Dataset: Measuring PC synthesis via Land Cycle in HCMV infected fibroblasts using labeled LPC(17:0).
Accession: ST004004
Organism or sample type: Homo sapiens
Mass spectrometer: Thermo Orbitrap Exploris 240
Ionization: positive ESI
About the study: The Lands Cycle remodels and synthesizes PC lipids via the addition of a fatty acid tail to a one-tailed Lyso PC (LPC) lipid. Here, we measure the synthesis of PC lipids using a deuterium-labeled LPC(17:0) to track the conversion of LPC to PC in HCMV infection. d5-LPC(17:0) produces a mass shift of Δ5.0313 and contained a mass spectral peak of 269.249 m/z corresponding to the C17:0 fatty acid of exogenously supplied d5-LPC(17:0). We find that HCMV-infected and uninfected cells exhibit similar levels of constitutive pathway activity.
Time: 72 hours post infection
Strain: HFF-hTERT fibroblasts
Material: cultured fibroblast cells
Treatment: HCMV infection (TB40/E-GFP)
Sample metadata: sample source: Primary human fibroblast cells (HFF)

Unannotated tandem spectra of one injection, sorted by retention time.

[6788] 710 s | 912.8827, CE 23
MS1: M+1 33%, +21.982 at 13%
(102.1277, 100)
(103.1309, 8)
(290.8728, 2)
(374.4019, 2)
(565.5186, 2)
(655.3293, 2)
(827.7087, 12)
(828.7124, 3)
(867.1676, 2)

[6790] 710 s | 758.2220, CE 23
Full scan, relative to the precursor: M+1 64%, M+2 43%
(149.0451, 11)
(167.0553, 4)
(184.0734, 20)
(202.0887, 7)
(221.0841, 19)
(225.0435, 8)
(239.0948, 27)
(281.0510, 40)
(295.1038, 9)
(299.0617, 100)
(300.0612, 5)
(329.7195, 5)
(341.0191, 11)
(355.0698, 43)
(359.0289, 35)
(369.1218, 5)
(415.0365, 47)
(429.0893, 55)
(451.5137, 5)
(503.1068, 60)
(537.4288, 5)
(758.2220, 7)

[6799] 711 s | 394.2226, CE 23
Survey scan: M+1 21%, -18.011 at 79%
(51.4426, 98)
(67.2466, 99)
(81.6177, 93)
(172.5060, 100)
(212.6147, 94)

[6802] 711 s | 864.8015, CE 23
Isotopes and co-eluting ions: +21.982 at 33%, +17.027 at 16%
(148.8621, 3)
(228.9343, 3)
(251.2368, 4)
(279.9720, 4)
(295.9212, 3)
(330.3050, 5)
(386.7393, 5)
(404.9185, 4)
(565.5106, 10)
(566.5197, 16)
(568.5362, 6)
(577.5123, 12)
(578.5142, 33)
(579.5267, 64)
(580.5341, 100)
(582.5521, 6)
(592.5335, 7)
(593.5424, 7)
(594.5501, 15)
(597.4867, 14)
(686.3051, 4)

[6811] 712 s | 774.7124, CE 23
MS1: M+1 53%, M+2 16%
(102.1278, 27)
(103.9476, 8)
(173.9308, 8)
(184.0731, 100)
(235.9671, 9)
(239.0957, 10)
(292.6803, 9)
(361.1666, 11)
(363.2661, 8)

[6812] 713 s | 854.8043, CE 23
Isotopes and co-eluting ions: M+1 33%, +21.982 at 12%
(540.5009, 2)
(541.5056, 3)
(554.5200, 11)
(555.5222, 22)
(566.4658, 2)
(566.5186, 24)
(567.5217, 45)
(568.5344, 56)
(569.5377, 100)
(572.4739, 2)
(580.5341, 17)
(581.5383, 30)
(582.5497, 21)
(583.5529, 49)
(585.4882, 2)
(586.4907, 4)
(595.5515, 8)
(597.4834, 2)
(598.4886, 4)
(600.8298, 2)
(608.5628, 3)
(609.5694, 8)

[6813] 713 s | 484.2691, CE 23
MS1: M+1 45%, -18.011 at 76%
(107.9669, 15)
(133.0859, 14)
(167.0510, 8)
(177.1125, 17)
(399.1777, 32)
(467.3574, 13)
(484.2747, 100)

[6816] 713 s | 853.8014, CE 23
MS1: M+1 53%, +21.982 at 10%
(251.2370, 2)
(540.5030, 4)
(554.5184, 20)
(566.5184, 44)
(567.5219, 3)
(568.5342, 100)
(569.5375, 5)
(571.4689, 2)
(580.5340, 31)
(581.5391, 2)
(582.5497, 45)
(583.4688, 1)
(583.5551, 1)
(585.4833, 3)
(594.5483, 7)
(596.5665, 1)
(597.4833, 2)
(599.5003, 2)
(608.5659, 6)

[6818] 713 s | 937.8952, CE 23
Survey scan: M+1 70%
(102.1276, 100)
(853.7239, 2)
(870.7516, 1)

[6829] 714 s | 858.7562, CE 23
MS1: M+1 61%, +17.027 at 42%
(568.5363, 1)
(588.4987, 1)
(590.5156, 3)
(602.5165, 1)
(604.5302, 1)
(858.7567, 100)

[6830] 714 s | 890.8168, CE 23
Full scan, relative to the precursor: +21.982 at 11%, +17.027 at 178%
(194.8140, 24)
(435.4013, 24)
(580.5344, 26)
(588.7670, 25)
(592.5319, 37)
(593.5427, 28)
(594.5521, 27)
(598.0826, 23)
(604.5374, 29)
(605.5421, 70)
(606.5505, 100)
(628.8474, 22)

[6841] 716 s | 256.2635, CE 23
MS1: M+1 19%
(256.2632, 100)

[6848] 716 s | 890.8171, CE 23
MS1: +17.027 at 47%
(203.0704, 4)
(244.2458, 4)
(322.0936, 4)
(330.3038, 5)
(330.7145, 4)
(413.7276, 4)
(567.5256, 6)
(579.5231, 7)
(580.5345, 26)
(581.5375, 60)
(592.5356, 23)
(593.5381, 36)
(594.5475, 17)
(595.5527, 32)
(597.4813, 5)
(606.5502, 42)
(607.5532, 100)
(608.5640, 7)
(609.5676, 7)
(620.5612, 5)
(621.5694, 17)
(624.5010, 6)

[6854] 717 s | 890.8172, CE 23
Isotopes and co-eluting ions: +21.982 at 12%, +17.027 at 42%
(97.0404, 1)
(102.1277, 100)
(103.1309, 9)
(108.1236, 1)
(119.8904, 1)
(131.1264, 1)
(201.0705, 1)
(265.1291, 1)
(375.9194, 1)
(462.1060, 1)
(537.2608, 1)
(597.4863, 5)
(598.4917, 4)
(599.5014, 14)
(600.5050, 4)
(729.0303, 1)
(827.7078, 3)

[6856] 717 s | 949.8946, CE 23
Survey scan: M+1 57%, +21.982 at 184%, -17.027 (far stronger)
(102.1277, 100)
(111.0780, 4)
(178.8873, 4)
(225.0621, 4)
(269.0726, 4)
(298.9798, 3)
(330.3214, 4)
(891.7465, 4)

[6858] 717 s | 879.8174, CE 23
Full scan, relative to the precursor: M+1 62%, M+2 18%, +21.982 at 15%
(251.2369, 2)
(344.3207, 1)
(566.5184, 5)
(575.5027, 1)
(580.5342, 61)
(581.5376, 2)
(593.5394, 1)
(594.5499, 100)
(595.5547, 3)
(597.4843, 3)
(608.5654, 10)
(611.5007, 2)
(862.7886, 2)

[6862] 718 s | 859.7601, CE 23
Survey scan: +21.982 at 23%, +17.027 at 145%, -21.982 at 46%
(94.9498, 1)
(130.0161, 1)
(187.1056, 1)
(194.2401, 1)
(232.2092, 1)
(325.2725, 1)
(561.4848, 1)
(563.5033, 1)
(575.5024, 10)
(577.5162, 2)
(589.5082, 2)
(590.5139, 1)
(591.5208, 2)
(604.5334, 1)
(605.5364, 1)
(859.7599, 100)

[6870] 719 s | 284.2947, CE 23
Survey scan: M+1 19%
(284.2946, 100)

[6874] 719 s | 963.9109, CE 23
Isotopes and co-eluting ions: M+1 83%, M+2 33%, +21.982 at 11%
(102.1276, 100)
(103.1308, 1)
(259.2412, 1)
(879.7401, 3)

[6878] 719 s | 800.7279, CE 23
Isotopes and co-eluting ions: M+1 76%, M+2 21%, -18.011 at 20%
(102.1279, 100)
(184.0735, 59)
(270.8311, 31)
(423.1324, 29)
(654.4552, 34)

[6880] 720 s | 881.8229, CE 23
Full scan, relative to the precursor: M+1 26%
(252.2409, 3)
(568.5256, 3)
(580.5347, 20)
(581.5374, 54)
(582.5405, 60)
(594.5493, 31)
(595.5532, 97)
(596.5562, 100)
(598.4891, 5)
(599.4951, 8)
(609.5681, 6)
(610.5711, 10)
(612.5038, 6)
(613.5080, 8)

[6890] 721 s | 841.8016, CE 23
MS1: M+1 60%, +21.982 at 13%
(95.0855, 2)
(265.2534, 1)
(289.7148, 1)
(528.5035, 4)
(540.5035, 3)
(542.5187, 32)
(549.4856, 1)
(554.5185, 100)
(555.5220, 3)
(556.5341, 53)
(557.5371, 2)
(563.5025, 1)
(568.5342, 77)
(569.5375, 4)
(570.0931, 1)
(570.5507, 23)
(571.4680, 4)
(582.5499, 36)
(585.4852, 5)
(596.5656, 32)
(597.5682, 2)
(599.5005, 2)

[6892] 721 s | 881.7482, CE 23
(567.5222, 1)
(568.5266, 1)
(580.5348, 4)
(581.5376, 12)
(582.4834, 1)
(582.5409, 9)
(583.5525, 1)
(584.5566, 1)
(592.5366, 1)
(593.5381, 1)
(594.5486, 7)
(595.5535, 19)
(596.5564, 16)
(598.4880, 1)
(599.4943, 1)
(608.5649, 1)
(609.5710, 2)
(610.5712, 2)
(612.5054, 1)
(613.5067, 2)
(881.7487, 100)

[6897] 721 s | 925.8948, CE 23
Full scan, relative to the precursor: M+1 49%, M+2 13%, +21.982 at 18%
(102.1276, 100)
(106.0547, 1)
(117.8823, 1)
(345.1462, 1)
(480.8346, 1)
(496.4384, 1)
(577.5189, 2)
(578.5217, 3)
(625.5200, 1)
(626.5227, 5)
(628.5378, 2)
(652.5380, 3)
(841.7314, 2)

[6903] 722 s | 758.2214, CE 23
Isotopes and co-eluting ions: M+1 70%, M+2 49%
(107.9677, 4)
(148.1073, 4)
(149.0449, 8)
(167.0557, 7)
(184.0729, 19)
(211.2117, 4)
(221.0849, 14)
(225.0433, 9)
(239.0959, 15)
(281.0512, 38)
(295.1032, 9)
(299.0616, 100)
(341.0184, 15)
(348.8871, 4)
(355.0695, 44)
(359.0287, 32)
(415.0366, 40)
(429.0886, 64)
(460.2737, 4)
(503.1078, 54)
(607.7928, 4)
(758.2194, 7)

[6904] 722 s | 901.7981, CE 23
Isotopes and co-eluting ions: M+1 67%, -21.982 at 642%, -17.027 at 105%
(265.2523, 4)
(268.3211, 3)
(577.5138, 5)
(578.5226, 6)
(599.4984, 4)
(600.5040, 7)
(601.5182, 58)
(602.5215, 100)
(603.5328, 29)
(604.5381, 49)
(616.5316, 3)
(621.4828, 6)
(699.1805, 3)
(747.9167, 3)

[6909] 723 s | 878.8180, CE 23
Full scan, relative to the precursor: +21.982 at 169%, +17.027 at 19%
(251.2373, 6)
(565.5073, 4)
(566.5189, 5)
(568.5327, 5)
(577.5131, 11)
(578.5156, 11)
(579.5262, 27)
(580.5341, 48)
(581.5413, 6)
(582.5496, 10)
(590.5213, 4)
(591.5268, 13)
(592.5313, 30)
(593.5417, 45)
(594.5499, 100)
(597.4851, 10)
(604.5322, 4)
(605.5381, 5)
(606.5477, 7)
(607.5555, 6)
(608.5646, 12)
(611.5002, 14)

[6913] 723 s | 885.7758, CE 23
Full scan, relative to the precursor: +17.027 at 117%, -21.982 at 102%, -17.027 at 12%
(156.0074, 1)
(247.2523, 1)
(307.7455, 1)
(358.3213, 1)
(365.4470, 1)
(392.1582, 1)
(575.5005, 2)
(577.5209, 1)
(581.5391, 1)
(587.5005, 1)
(589.5157, 2)
(601.5179, 4)
(603.5271, 1)
(615.5250, 1)
(617.5348, 2)
(885.7754, 100)

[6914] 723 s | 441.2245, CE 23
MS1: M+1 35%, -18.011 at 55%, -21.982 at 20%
(53.9815, 1)
(62.9128, 1)
(95.0928, 1)
(260.7313, 1)
(360.4130, 1)
(432.3570, 1)
(441.2247, 100)

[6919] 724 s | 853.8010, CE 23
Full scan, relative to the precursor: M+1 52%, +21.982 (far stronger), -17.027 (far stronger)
(251.2364, 5)
(318.3056, 4)
(330.3056, 5)
(332.3217, 7)
(525.0329, 3)
(554.5176, 15)
(566.5185, 48)
(568.5347, 100)
(569.5418, 4)
(570.5498, 7)
(577.5242, 3)
(580.5345, 19)
(582.5506, 38)
(583.4697, 9)
(583.5533, 4)
(585.4846, 9)
(594.5463, 3)
(596.5662, 22)
(597.4818, 4)
